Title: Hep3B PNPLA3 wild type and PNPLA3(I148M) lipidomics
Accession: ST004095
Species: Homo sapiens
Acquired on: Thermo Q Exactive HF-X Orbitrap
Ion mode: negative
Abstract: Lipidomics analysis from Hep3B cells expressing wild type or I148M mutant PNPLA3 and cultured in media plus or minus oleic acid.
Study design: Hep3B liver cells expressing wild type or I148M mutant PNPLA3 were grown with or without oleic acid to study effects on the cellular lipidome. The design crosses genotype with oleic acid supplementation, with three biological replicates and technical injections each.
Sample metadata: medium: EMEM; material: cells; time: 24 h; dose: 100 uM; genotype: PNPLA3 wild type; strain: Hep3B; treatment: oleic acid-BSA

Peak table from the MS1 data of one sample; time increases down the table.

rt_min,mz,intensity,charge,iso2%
17.32,778.638,5.4e4,-,-
17.32,870.705,3.9e4,-,-
17.34,1029.868,1.7e5,1,-
17.34,1001.841,1.5e5,1,49
17.34,1125.849,9.2e4,1,-
17.34,820.645,7.5e4,-,-
17.34,713.537,5.8e4,-,-
17.34,498.153,4.3e4,-,-
17.34,911.706,4.1e4,-,-
17.34,1126.628,4.0e4,-,-
17.35,991.902,1.7e5,1,25
17.35,1064.657,1.0e5,-,-
17.35,973.671,7.4e4,1,-
17.35,685.506,7.2e4,1,-
17.35,567.536,5.7e4,-,-
17.35,829.593,3.5e4,-,-
17.37,1059.890,1.6e5,1,25
17.37,1057.637,7.3e4,1,-
17.37,1199.627,5.4e4,1,-
17.37,917.650,5.1e4,-,-
17.37,956.657,4.1e4,-,-
17.37,486.003,4.0e4,-,-
17.37,1008.897,3.6e4,-,-
17.37,1193.610,3.6e4,1,-
17.39,780.634,1.2e5,1,-
17.39,989.650,1.1e5,1,19
17.39,890.672,9.5e4,-,-
17.39,712.647,8.7e4,1,-
17.39,943.653,5.6e4,1,-
17.39,1125.623,5.2e4,-,-
17.39,945.728,4.3e4,1,-
17.39,1261.597,3.5e4,-,-
17.40,995.666,3.2e5,1,22
17.40,509.494,2.7e5,1,-
17.40,732.613,2.3e5,1,-
17.40,1063.654,1.9e5,-,-
17.40,1208.825,1.1e5,1,-
17.40,1131.640,8.8e4,1,35
17.40,214.439,6.8e4,-,-
17.40,1761.405,4.0e4,-,-
17.40,922.689,3.8e4,-,-
17.40,859.235,3.5e4,-,-
17.42,896.675,1.2e5,1,-
17.42,849.662,9.3e4,-,-
17.42,846.670,8.4e4,-,-
17.42,1011.640,5.0e4,-,-
17.42,789.549,3.8e4,-,-
17.42,1065.660,3.6e4,-,-
17.43,670.591,3.1e5,1,34
17.43,634.614,2.0e5,1,-
17.43,697.610,1.6e5,1,25
17.43,794.596,7.1e4,-,-
17.43,795.592,6.0e4,1,-
17.43,1041.658,3.7e4,-,-
17.43,594.592,3.5e4,-,-
17.45,1268.618,4.0e4,-,-
17.45,639.592,3.5e4,-,-
17.46,710.627,1.7e5,1,-
17.46,778.618,1.7e5,1,-
17.46,827.637,8.3e4,-,-
17.46,840.650,7.6e4,1,-
17.46,1012.649,3.8e4,-,-
17.46,249.034,3.5e4,-,-
17.49,1378.108,1.4e5,1,43
17.49,1290.152,6.3e4,1,-
17.50,1300.092,4.2e4,1,71
17.50,248.888,3.7e4,-,-
17.50,847.665,3.6e4,-,-
17.52,862.654,5.2e4,-,-
17.52,662.610,3.5e4,-,-
17.54,764.606,3.8e4,-,-
17.55,870.704,8.1e4,-,-
17.58,695.631,8.6e4,1,-
17.58,792.618,8.2e4,-,-
17.60,668.612,1.6e5,1,32
17.63,774.622,2.0e5,1,14
17.64,706.636,2.2e5,1,14
17.64,814.635,2.1e5,1,21
17.66,852.649,1.4e5,1,-
17.66,758.607,1.4e5,1,-
17.67,784.623,1.6e5,1,-
17.69,748.616,3.9e4,-,-
17.70,710.621,1.2e5,1,46
17.70,737.641,9.2e4,1,-
17.70,1006.784,4.9e4,1,-
17.70,834.628,4.6e4,1,-
17.70,674.645,4.3e4,-,-
17.72,866.665,1.1e5,-,-
17.72,1085.779,7.1e4,1,-
17.72,704.656,6.3e4,1,-
17.72,642.596,5.9e4,-,-
17.72,772.644,4.1e4,-,-
17.73,694.635,3.0e5,1,-
17.73,747.615,1.5e5,-,-
17.73,669.615,4.2e4,-,-
17.73,248.948,3.8e4,-,-
17.73,766.602,3.6e4,-,-
17.76,682.637,9.8e4,1,-
17.76,750.624,9.0e4,1,-
17.76,864.650,4.4e4,1,-
17.78,845.602,3.6e4,-,-
17.83,1011.764,2.7e5,1,24
17.84,1105.767,8.3e4,1,-
17.84,786.639,5.7e4,-,-
17.84,692.657,5.2e4,1,-
17.86,1173.754,5.3e4,1,-
17.87,523.509,2.0e5,-,-
17.89,854.664,2.8e5,1,22
17.89,236.930,1.5e5,-,-
17.89,339.200,1.2e5,-,-
17.89,204.940,1.2e5,-,-
17.89,668.613,8.8e4,1,-
17.89,792.618,6.9e4,-,-
17.89,867.668,6.0e4,-,-
17.89,285.207,4.3e4,-,-
17.89,248.886,4.2e4,-,-
17.89,243.160,4.1e4,-,-
17.90,234.929,9.6e4,-,-
17.90,780.673,7.5e4,1,-
17.90,486.997,6.0e4,-,-
17.90,852.649,4.9e4,-,-
17.92,214.439,9.9e4,-,-
17.92,524.513,7.9e4,-,-
17.92,206.942,5.6e4,-,-
17.92,582.881,5.0e4,-,-
17.93,873.707,2.4e5,1,-
17.93,884.721,6.5e4,-,-
17.93,436.949,4.8e4,-,-
17.93,374.907,3.6e4,-,-
17.95,872.636,4.0e4,-,-
17.98,875.713,5.3e4,-,-
18.04,692.657,4.2e4,-,-
18.06,802.633,2.5e5,1,13
18.06,762.601,1.8e5,-,-
18.06,719.586,1.0e5,-,-
18.06,1443.930,4.3e4,1,-
18.06,214.436,3.9e4,-,-
18.06,1097.860,3.5e4,-,-
18.07,202.939,7.6e4,-,-
18.07,964.624,7.2e4,1,-
18.07,1317.885,4.1e4,1,-
18.08,896.636,2.2e5,1,13
18.08,860.591,1.3e5,-,-
18.08,843.592,1.3e5,-,-
18.08,788.639,8.5e4,1,-
18.08,845.599,4.3e4,-,-
18.08,1032.612,4.1e4,1,-
18.10,720.651,1.1e5,1,-
18.10,763.604,1.0e5,-,-
18.12,708.652,2.1e5,-,-
18.12,776.639,1.5e5,-,-
18.12,1039.903,5.5e4,1,-
18.12,1107.891,4.9e4,-,-
18.12,1394.918,3.7e4,-,-
18.15,1343.901,1.2e5,1,36
18.15,249.030,3.9e4,-,-
18.15,743.633,3.6e4,-,-
18.18,666.641,2.2e5,1,-
18.18,764.640,1.4e5,1,-
18.18,504.936,4.8e4,-,-
18.19,696.652,2.4e5,1,14
18.19,734.629,1.2e5,1,-
18.19,1393.914,6.3e4,-,-
18.19,1391.900,5.7e4,-,-
18.19,1470.950,5.2e4,-,-
18.19,717.611,3.8e4,-,-
18.21,1420.937,1.2e5,-,-
18.21,720.590,5.4e4,-,-
18.21,684.958,3.6e4,-,-
18.23,248.891,3.6e4,-,-
18.24,1392.902,5.2e4,-,-
18.24,619.479,3.8e4,-,-
18.24,816.650,3.7e4,-,-
18.26,1419.931,1.5e5,-,-
18.30,1417.914,1.1e5,1,-
18.30,697.463,5.3e4,1,-
18.30,1496.966,4.2e4,1,-
18.33,776.639,2.6e5,1,25
18.33,698.623,5.1e4,1,52
18.33,692.657,4.4e4,1,-
18.33,1467.930,3.7e4,1,-
18.35,1445.947,2.1e5,1,-
18.35,697.965,7.0e4,-,-
18.35,1485.900,3.9e4,-,-
18.38,696.652,9.6e4,1,-
18.38,942.718,8.5e4,-,-
18.38,764.640,4.8e4,-,-
18.40,1512.920,4.3e4,-,-
18.40,1017.837,4.1e4,-,-
18.41,1443.930,1.3e5,1,-
18.41,1493.945,3.9e4,1,-
18.43,710.471,6.2e4,-,-
18.44,1471.962,1.5e5,1,-
18.44,1065.810,1.0e5,1,26
18.44,706.672,8.4e4,1,-
18.44,1357.917,3.6e4,1,-
18.45,735.582,2.3e5,-,-
18.45,1511.916,5.8e4,-,-
18.45,249.033,4.9e4,-,-
18.47,943.720,5.8e4,1,-
